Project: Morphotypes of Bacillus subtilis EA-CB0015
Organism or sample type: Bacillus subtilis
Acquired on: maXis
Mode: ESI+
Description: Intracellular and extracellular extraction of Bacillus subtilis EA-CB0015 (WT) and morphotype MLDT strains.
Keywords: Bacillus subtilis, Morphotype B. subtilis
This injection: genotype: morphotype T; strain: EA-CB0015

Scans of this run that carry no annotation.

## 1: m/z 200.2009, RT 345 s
{"mz": [200.199, 193.979, 191.035, 156.176, 148.048, 147.117, 144.144, 130.112, 116.112, 116.097, 113.987, 102.095],
 "relInt": [100, 6, 6, 5, 6, 8, 6, 8, 9, 7, 6, 20]}

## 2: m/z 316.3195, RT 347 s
{"mz": [316.318, 299.317, 298.309, 297.001, 274.293, 272.296, 270.268, 268.096, 257.256, 256.263, 254.289, 254.249, 248.926, 212.234, 122.072, 106.091, 106.065, 103.097, 102.093],
 "relInt": [100, 3, 18, 1, 1, 6, 1, 1, 2, 20, 3, 1, 1, 2, 1, 7, 2, 1, 6]}

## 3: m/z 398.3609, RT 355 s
{"mz": [398.360, 380.345, 338.323, 337.329, 336.325, 311.189, 245.945, 133.975, 115.966, 102.096, 95.092],
 "relInt": [100, 6, 5, 18, 80, 2, 3, 3, 3, 5, 4]}

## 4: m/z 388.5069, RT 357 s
{"mz": [359.137, 349.118, 345.135, 331.206, 328.322, 317.998, 275.165, 270.249, 269.247, 224.069, 191.074, 147.036, 134.970, 113.967],
 "relInt": [5, 5, 6, 4, 6, 5, 5, 21, 100, 5, 5, 6, 6, 4]}

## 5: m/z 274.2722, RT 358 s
{"mz": [274.272, 256.260, 230.239, 209.962, 203.135, 191.086, 148.081, 134.095],
 "relInt": [100, 13, 6, 8, 5, 11, 6, 7]}

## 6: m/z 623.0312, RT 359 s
{"mz": [623.032, 559.017, 558.017, 541.009, 540.005, 478.987, 477.989, 475.992, 457.985, 455.988, 415.972, 413.974, 411.979, 395.964, 393.969, 391.971, 373.963, 353.955, 351.959, 331.952, 329.959, 309.953, 291.937, 290.926, 289.942, 287.948, 269.937, 125.995],
 "relInt": [83, 6, 35, 13, 100, 5, 42, 24, 7, 19, 17, 14, 4, 5, 26, 4, 5, 4, 11, 12, 4, 4, 4, 5, 9, 6, 5, 5]}

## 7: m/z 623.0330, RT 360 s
{"mz": [623.032, 559.022, 558.016, 541.009, 540.005, 478.989, 477.989, 476.990, 475.992, 457.984, 455.987, 416.963, 415.969, 413.977, 395.965, 393.969, 373.964, 353.957, 352.942, 351.958, 349.965, 333.947, 331.954, 329.955, 290.927, 289.941, 287.946, 269.937],
 "relInt": [88, 5, 32, 12, 100, 7, 41, 4, 25, 6, 22, 4, 15, 15, 5, 25, 6, 5, 4, 10, 4, 4, 13, 4, 5, 8, 4, 5]}

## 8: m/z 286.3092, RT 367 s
{"mz": [286.308, 270.309, 269.296, 268.297, 224.935, 213.157, 209.038, 187.983, 171.014, 163.022],
 "relInt": [100, 4, 2, 23, 2, 2, 2, 2, 2, 2]}

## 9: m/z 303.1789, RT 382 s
{"mz": [303.180, 284.295, 239.091, 238.100, 237.095, 222.108, 221.103, 219.090, 203.093, 189.014, 173.013, 172.019, 171.016, 156.998, 156.026, 155.022, 153.005, 137.007, 134.974, 127.029, 121.018, 106.088],
 "relInt": [7, 4, 5, 4, 11, 3, 10, 5, 13, 5, 11, 7, 100, 8, 4, 13, 9, 6, 3, 3, 11, 7]}

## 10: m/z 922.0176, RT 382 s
{"mz": [922.010, 789.990, 677.982, 543.274, 410.909, 302.148, 301.137, 257.945, 186.127, 175.037],
 "relInt": [100, 7, 5, 5, 4, 4, 12, 4, 4, 5]}

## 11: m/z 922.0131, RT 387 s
{"mz": [922.015, 789.992, 677.980, 594.230, 577.214, 573.759, 569.114, 497.112, 443.881, 438.270, 426.232, 401.943, 401.219, 385.170, 369.192, 348.862, 326.736, 302.081, 301.135, 288.150, 259.132, 154.178, 140.075],
 "relInt": [100, 5, 3, 3, 3, 3, 3, 3, 3, 3, 4, 4, 3, 3, 3, 3, 3, 3, 13, 3, 3, 3, 3]}

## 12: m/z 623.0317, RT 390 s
{"mz": [623.032, 559.019, 558.015, 541.007, 540.006, 478.984, 477.988, 475.993, 457.981, 455.986, 415.970, 413.974, 395.966, 393.970, 373.960, 353.954, 352.941, 351.960, 333.952, 331.954, 311.948, 291.938, 290.928, 289.942, 287.945, 269.935, 204.974, 125.993],
 "relInt": [84, 4, 34, 12, 100, 5, 42, 28, 6, 21, 15, 16, 7, 25, 5, 5, 4, 11, 4, 12, 4, 4, 4, 7, 5, 5, 4, 4]}

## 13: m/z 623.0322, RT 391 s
{"mz": [623.032, 559.020, 558.017, 541.009, 540.005, 477.989, 475.992, 457.984, 455.985, 415.972, 413.975, 395.965, 393.969, 373.962, 353.955, 351.958, 349.964, 333.947, 331.952, 329.955, 311.945, 291.938, 290.926, 289.942, 287.947, 269.938, 204.973, 125.995],
 "relInt": [86, 4, 35, 10, 100, 42, 20, 7, 22, 18, 18, 6, 25, 5, 4, 14, 4, 5, 18, 5, 4, 4, 7, 8, 5, 6, 4, 5]}

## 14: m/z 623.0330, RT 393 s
{"mz": [623.031, 559.020, 558.015, 541.008, 540.006, 478.984, 477.989, 475.993, 457.985, 455.985, 415.969, 413.974, 411.982, 395.962, 393.969, 373.965, 353.955, 352.945, 351.959, 333.946, 331.952, 291.937, 290.925, 289.942, 287.945, 269.936, 267.945, 125.993],
 "relInt": [97, 5, 33, 12, 100, 6, 40, 23, 7, 20, 14, 16, 4, 5, 27, 4, 5, 4, 10, 4, 12, 5, 5, 7, 5, 4, 4, 4]}

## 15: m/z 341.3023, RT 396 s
{"mz": [327.248, 326.258, 324.355, 285.266, 280.258, 252.265, 252.220, 240.912, 231.252, 230.250, 228.225, 212.229, 190.111, 174.184, 161.114, 156.173, 151.156, 137.134, 123.123, 109.107, 106.052, 96.051, 95.089],
 "relInt": [5, 8, 6, 5, 16, 6, 4, 3, 5, 17, 4, 6, 3, 27, 3, 13, 4, 5, 6, 19, 100, 4, 9]}

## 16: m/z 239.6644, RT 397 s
{"mz": [236.130, 230.097, 229.089, 224.132, 218.133, 217.134, 204.120, 203.110, 203.068, 189.099, 182.093, 181.091, 171.105, 165.109, 156.084, 151.089, 150.082, 143.076, 137.066],
 "relInt": [5, 5, 4, 6, 100, 3, 27, 10, 3, 7, 5, 6, 4, 5, 3, 6, 3, 5, 5]}

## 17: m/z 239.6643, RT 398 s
{"mz": [225.143, 224.128, 218.135, 211.124, 204.120, 203.114, 196.109, 189.104, 181.058, 176.109, 165.107, 158.993, 157.090, 154.068, 151.092, 134.097, 132.081, 119.080],
 "relInt": [9, 4, 100, 3, 45, 7, 9, 6, 3, 3, 26, 3, 4, 3, 8, 5, 4, 5]}

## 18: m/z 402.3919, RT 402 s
{"mz": [402.391, 384.383, 341.359, 340.355, 102.095],
 "relInt": [100, 7, 21, 87, 5]}

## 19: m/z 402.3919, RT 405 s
{"mz": [402.394, 384.390, 341.359, 340.355, 151.983, 150.110, 132.105, 102.095],
 "relInt": [74, 6, 22, 100, 4, 3, 4, 8]}

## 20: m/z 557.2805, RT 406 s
{"mz": [557.285, 490.210, 483.269, 466.245, 465.234, 392.945, 370.229, 274.017, 216.979, 198.975, 165.056, 121.020],
 "relInt": [21, 3, 3, 15, 87, 4, 3, 4, 6, 100, 3, 3]}

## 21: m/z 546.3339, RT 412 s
{"mz": [509.269, 487.299, 432.236, 431.234, 376.173, 375.169, 320.116, 319.108, 263.047],
 "relInt": [3, 5, 6, 21, 22, 100, 5, 35, 10]}

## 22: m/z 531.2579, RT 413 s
{"mz": [531.260, 469.169, 457.812, 432.232, 431.235, 383.795, 376.166, 375.168, 373.063, 360.129, 356.313, 342.303, 320.119, 319.110, 284.076, 263.041, 256.263, 244.061, 197.077, 195.000, 167.070, 122.071, 99.082, 98.982, 97.071, 95.090],
 "relInt": [100, 3, 3, 4, 3, 3, 4, 31, 3, 3, 3, 3, 5, 11, 3, 5, 5, 4, 3, 4, 3, 4, 3, 4, 4, 5]}

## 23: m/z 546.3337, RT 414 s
{"mz": [509.280, 487.291, 432.229, 431.234, 377.178, 376.172, 375.169, 320.112, 319.106, 263.048],
 "relInt": [6, 5, 11, 26, 4, 24, 100, 10, 43, 10]}

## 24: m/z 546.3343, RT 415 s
{"mz": [509.292, 487.297, 432.234, 431.225, 393.179, 377.173, 376.170, 375.169, 320.109, 319.109, 263.043, 249.109, 195.005],
 "relInt": [4, 4, 4, 18, 4, 5, 20, 100, 9, 33, 10, 3, 3]}

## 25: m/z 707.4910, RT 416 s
{"mz": [707.494, 651.308, 622.192, 579.278, 537.485, 532.284, 531.248, 485.895, 341.309, 288.938, 222.884, 219.108, 207.194, 177.992],
 "relInt": [100, 2, 2, 2, 14, 3, 3, 2, 2, 2, 3, 2, 2, 2]}

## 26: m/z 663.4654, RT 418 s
{"mz": [663.463, 622.033, 540.015, 509.198, 505.243, 359.005, 354.170, 300.223, 281.106, 219.030, 200.963, 172.120, 130.999, 102.097],
 "relInt": [100, 17, 4, 4, 4, 4, 3, 5, 3, 4, 4, 5, 4, 5]}

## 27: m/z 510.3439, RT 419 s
{"mz": [508.273, 507.268, 431.392, 360.179, 355.318, 341.302, 312.298, 311.293, 244.080, 176.019, 173.021, 155.011, 137.139],
 "relInt": [37, 64, 3, 4, 5, 17, 16, 100, 4, 3, 4, 10, 4]}

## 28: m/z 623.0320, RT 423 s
{"mz": [623.032, 558.016, 541.008, 540.006, 477.987, 475.993, 457.981, 455.987, 415.970, 413.974, 411.981, 395.967, 393.967, 373.961, 353.954, 352.947, 351.956, 349.966, 333.946, 331.951, 291.937, 290.925, 289.941, 287.947, 274.931, 269.936, 267.942, 125.995],
 "relInt": [91, 32, 13, 100, 45, 27, 6, 26, 17, 17, 4, 7, 25, 7, 6, 4, 11, 4, 4, 13, 4, 7, 8, 6, 4, 5, 4, 4]}

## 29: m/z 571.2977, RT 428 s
{"mz": [571.301, 568.563, 481.251, 480.260, 479.253, 479.160, 454.879, 384.210, 284.267, 256.258, 231.047, 223.091, 214.002, 213.108, 199.978, 198.975, 162.098, 158.905, 148.977, 129.102, 126.096, 123.122],
 "relInt": [16, 5, 5, 16, 69, 7, 5, 6, 5, 8, 5, 5, 5, 5, 6, 100, 6, 5, 5, 7, 7, 6]}

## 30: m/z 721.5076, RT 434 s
{"mz": [721.511, 552.504, 551.500, 443.247, 437.214, 421.325, 391.104, 351.179, 313.276, 299.251, 284.084, 207.208, 203.068, 173.017, 155.096, 151.151, 123.118, 121.105],
 "relInt": [100, 9, 44, 3, 3, 4, 4, 3, 3, 3, 5, 4, 4, 5, 4, 4, 7, 4]}

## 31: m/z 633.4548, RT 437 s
{"mz": [633.456, 630.490, 617.055, 520.246, 471.331, 406.190, 309.172, 305.113, 289.104, 285.001, 268.997, 256.272, 249.118, 207.135, 204.053, 174.996, 133.085],
 "relInt": [100, 2, 3, 2, 2, 3, 3, 3, 2, 2, 3, 2, 2, 2, 3, 3, 3]}

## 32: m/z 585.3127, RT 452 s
{"mz": [585.311, 583.306, 582.426, 559.025, 558.019, 511.249, 495.258, 494.271, 494.001, 493.262, 475.989, 413.960, 369.335, 356.101, 312.295, 283.104, 281.094, 216.990, 198.974, 194.096, 125.992],
 "relInt": [28, 3, 4, 3, 8, 4, 5, 21, 5, 52, 3, 4, 5, 4, 3, 4, 4, 11, 100, 4, 3]}

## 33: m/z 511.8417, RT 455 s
{"mz": [469.324, 441.268, 395.265, 360.205, 356.244, 342.201, 341.306, 339.233, 338.229, 329.189, 328.256, 328.189, 326.242, 310.235, 245.185, 229.118, 228.179, 227.176, 226.217, 215.101, 213.158, 209.192, 201.124, 199.180, 191.180, 185.164, 183.115, 102.061],
 "relInt": [21, 30, 10, 10, 21, 30, 18, 15, 47, 15, 11, 29, 10, 16, 34, 36, 10, 100, 12, 21, 18, 26, 56, 74, 21, 21, 10, 14]}

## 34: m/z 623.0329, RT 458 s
{"mz": [623.031, 559.014, 558.016, 541.010, 540.005, 478.986, 477.988, 475.993, 457.983, 455.985, 416.965, 415.970, 413.976, 395.961, 393.968, 373.961, 353.957, 351.960, 349.964, 331.951, 329.957, 289.941, 287.944, 269.937, 247.932, 245.936, 204.976],
 "relInt": [100, 6, 36, 11, 100, 4, 37, 23, 8, 21, 5, 17, 15, 4, 27, 4, 5, 8, 4, 9, 4, 6, 6, 4, 4, 4, 4]}

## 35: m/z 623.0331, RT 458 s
{"mz": [623.033, 559.021, 558.015, 541.006, 540.005, 478.982, 477.987, 475.992, 457.984, 455.988, 415.972, 413.975, 395.962, 393.969, 373.961, 353.953, 352.944, 351.960, 349.963, 333.949, 331.954, 329.954, 291.936, 290.929, 289.943, 287.947, 269.936, 125.992],
 "relInt": [76, 5, 31, 12, 100, 6, 42, 24, 7, 19, 16, 15, 4, 25, 5, 5, 3, 10, 5, 5, 12, 5, 5, 5, 7, 5, 5, 4]}

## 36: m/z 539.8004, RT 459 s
{"mz": [537.251, 497.185, 485.205, 465.204, 456.192, 425.205, 416.126, 408.191, 399.188, 384.134, 371.335, 370.339, 369.334, 366.162, 355.067, 340.163, 299.304, 264.978, 264.209, 247.063, 245.185, 221.111, 173.024, 155.013, 132.105, 109.104, 98.988, 95.093],
 "relInt": [7, 9, 8, 7, 6, 9, 10, 5, 8, 5, 6, 16, 100, 6, 7, 6, 5, 6, 6, 9, 8, 7, 9, 8, 11, 10, 9, 8]}

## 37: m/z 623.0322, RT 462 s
{"mz": [623.032, 559.020, 558.017, 541.008, 540.005, 478.983, 477.988, 475.993, 457.981, 455.987, 416.960, 415.973, 413.975, 395.964, 393.969, 373.962, 353.954, 351.960, 333.944, 331.952, 329.954, 291.937, 290.929, 289.943, 287.948, 274.931, 269.937, 125.994],
 "relInt": [86, 4, 33, 14, 100, 5, 46, 21, 7, 20, 4, 18, 17, 6, 23, 5, 6, 13, 4, 12, 4, 4, 6, 6, 6, 4, 4, 4]}

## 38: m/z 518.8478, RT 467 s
{"mz": [483.339, 465.326, 441.268, 395.260, 370.252, 353.251, 352.247, 342.198, 328.182, 326.244, 325.172, 324.253, 296.192, 245.185, 240.233, 229.120, 228.176, 227.174, 223.210, 213.161, 205.196, 201.124, 200.183, 199.180, 185.166, 183.111, 130.052, 102.059],
 "relInt": [20, 14, 37, 18, 26, 18, 41, 27, 59, 15, 13, 23, 14, 19, 11, 36, 20, 100, 22, 20, 25, 62, 20, 99, 20, 16, 21, 22]}

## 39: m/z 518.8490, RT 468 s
{"mz": [483.345, 465.329, 455.350, 441.269, 395.262, 370.260, 352.246, 342.201, 328.185, 326.243, 324.256, 296.197, 295.236, 267.241, 245.185, 229.117, 227.176, 223.204, 215.104, 213.160, 202.125, 201.122, 200.184, 199.180, 185.165, 132.106, 130.053, 102.058],
 "relInt": [18, 16, 16, 49, 23, 47, 54, 22, 68, 27, 15, 16, 15, 16, 31, 47, 100, 30, 23, 18, 17, 90, 19, 90, 24, 17, 19, 33]}

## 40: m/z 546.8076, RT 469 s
{"mz": [513.226, 511.215, 497.191, 484.215, 483.186, 469.225, 465.343, 427.196, 423.721, 408.176, 400.189, 385.122, 382.184, 356.109, 352.252, 324.253, 265.098, 253.138, 231.157, 228.164, 224.208, 213.148, 195.126, 159.109, 159.008, 149.134, 133.104, 102.059],
 "relInt": [26, 26, 45, 53, 31, 21, 25, 60, 21, 27, 41, 22, 23, 28, 37, 22, 25, 21, 42, 23, 22, 21, 26, 22, 26, 35, 100, 37]}

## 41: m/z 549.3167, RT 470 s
{"mz": [549.316, 547.383, 547.267, 499.842, 497.183, 453.159, 449.197, 434.341, 425.205, 354.111, 342.144, 322.105, 312.112, 284.835, 276.891, 247.128, 225.211, 225.069, 121.103, 120.089, 111.119, 103.056],
 "relInt": [100, 5, 5, 4, 5, 6, 6, 5, 5, 5, 5, 5, 5, 5, 4, 5, 4, 5, 4, 6, 6, 4]}

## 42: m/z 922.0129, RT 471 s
{"mz": [922.015, 918.599, 791.012, 790.048, 754.452, 604.171, 564.166, 549.315, 539.316, 537.041, 499.353, 404.246, 381.301, 297.121, 284.821, 212.097],
 "relInt": [100, 4, 4, 4, 5, 5, 5, 5, 4, 5, 4, 4, 5, 5, 4, 4]}

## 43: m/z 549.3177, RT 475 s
{"mz": [549.314, 547.432, 497.179, 401.239, 396.127, 371.241, 319.197, 307.147, 291.120, 277.188, 272.149, 265.927, 242.004, 235.130, 193.014, 151.061, 137.138, 134.017, 109.102],
 "relInt": [100, 4, 4, 5, 4, 4, 4, 5, 4, 5, 9, 4, 5, 5, 5, 5, 8, 5, 4]}

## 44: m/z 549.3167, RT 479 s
{"mz": [549.316, 494.021, 483.205, 477.264, 401.235, 381.296, 341.163, 309.198, 303.023, 291.062, 273.102, 265.107, 251.032, 245.181, 237.150, 215.025, 155.027, 123.116, 95.087],
 "relInt": [100, 5, 5, 5, 7, 6, 4, 7, 5, 4, 5, 4, 5, 5, 4, 4, 4, 4, 4]}

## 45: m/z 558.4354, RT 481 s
{"mz": [558.437, 257.265, 256.262],
 "relInt": [31, 16, 100]}

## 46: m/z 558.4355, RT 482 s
{"mz": [558.435, 257.266, 256.263],
 "relInt": [30, 15, 100]}

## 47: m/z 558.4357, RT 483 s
{"mz": [558.434, 257.266, 256.263],
 "relInt": [28, 17, 100]}

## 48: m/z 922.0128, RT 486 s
{"mz": [922.019, 789.995, 755.362, 589.021, 550.311, 549.317, 453.839, 401.326, 366.997, 346.796, 341.301, 299.251, 282.077, 259.155, 216.988, 211.108, 197.078, 192.906, 181.089, 137.134],
 "relInt": [100, 4, 4, 4, 4, 23, 5, 5, 4, 4, 5, 5, 4, 5, 4, 4, 4, 5, 4, 4]}

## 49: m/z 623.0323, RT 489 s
{"mz": [623.031, 559.021, 558.016, 541.005, 540.005, 478.992, 477.989, 475.992, 457.982, 455.986, 415.971, 413.974, 395.967, 393.968, 391.976, 373.964, 353.955, 352.945, 351.958, 333.949, 331.954, 329.958, 309.949, 291.938, 289.943, 287.945, 269.936, 125.993],
 "relInt": [94, 6, 38, 14, 100, 4, 46, 25, 7, 21, 17, 15, 4, 26, 5, 5, 5, 5, 10, 4, 15, 5, 4, 4, 9, 5, 6, 5]}

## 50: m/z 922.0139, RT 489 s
{"mz": [922.017, 786.295, 781.493, 753.483, 550.331, 550.281, 549.320, 549.223, 547.292, 536.112, 515.240, 512.386, 483.687, 267.127, 267.106, 209.074, 206.901, 204.087, 198.972, 181.085],
 "relInt": [100, 4, 5, 4, 14, 4, 42, 6, 3, 3, 3, 3, 4, 4, 4, 3, 3, 4, 8, 4]}

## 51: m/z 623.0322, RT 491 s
{"mz": [623.032, 559.013, 558.016, 541.007, 540.005, 478.990, 477.988, 475.991, 457.986, 455.986, 415.968, 413.975, 411.979, 395.964, 393.970, 391.970, 373.962, 353.954, 351.959, 333.949, 331.951, 329.960, 311.944, 290.927, 289.941, 287.948, 245.937, 125.996],
 "relInt": [86, 5, 31, 13, 100, 8, 38, 20, 6, 23, 14, 17, 5, 6, 25, 5, 4, 4, 10, 4, 15, 6, 4, 5, 8, 5, 4, 4]}
